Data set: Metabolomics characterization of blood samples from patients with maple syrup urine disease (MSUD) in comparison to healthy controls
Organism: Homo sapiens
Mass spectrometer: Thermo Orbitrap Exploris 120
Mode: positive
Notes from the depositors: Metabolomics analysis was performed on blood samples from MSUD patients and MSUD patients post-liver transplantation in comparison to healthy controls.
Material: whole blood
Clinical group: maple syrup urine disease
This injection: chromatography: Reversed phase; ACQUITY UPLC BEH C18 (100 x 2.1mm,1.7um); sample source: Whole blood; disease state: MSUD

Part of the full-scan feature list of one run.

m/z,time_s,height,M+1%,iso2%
223.0246,28,8.4e5,-,-
560.7109,28,7.9e5,-,-
574.6875,28,7.8e5,-,-
576.6846,28,7.8e5,-,-
392.7878,28,7.0e5,-,-
440.7097,28,6.8e5,-,-
214.8499,28,6.2e5,-,-
558.7135,28,5.8e5,-,-
524.6709,28,5.8e5,-,-
644.6724,28,5.5e5,-,-
364.7799,28,5.5e5,-,-
650.6174,28,5.0e5,-,-
438.7123,28,4.9e5,-,-
334.8295,28,4.7e5,-,-
660.6463,28,4.7e5,-,-
458.7785,28,4.6e5,-,-
592.6581,28,4.6e5,-,-
642.6751,28,4.5e5,-,-
193.0350,28,4.4e5,-,-
658.6488,28,4.3e5,-,-
734.5789,28,4.2e5,-,-
590.6608,28,4.2e5,-,-
316.8580,28,4.1e5,-,-
702.6305,28,4.1e5,-,-
522.6735,28,4.0e5,-,-
802.5666,28,3.9e5,-,-
636.6410,28,3.8e5,-,-
648.6200,28,3.8e5,-,-
632.6464,28,3.7e5,-,-
234.8938,28,3.6e5,-,-
676.6220,28,3.6e5,-,-
420.7886,28,3.3e5,-,-
544.7379,28,3.3e5,-,-
628.6990,28,3.1e5,-,-
786.5921,28,3.1e5,-,-
338.7979,28,3.0e5,-,-
438.7330,28,2.7e5,-,-
422.7589,28,2.6e5,-,-
562.7085,28,2.6e5,-,-
356.7692,28,2.6e5,-,-
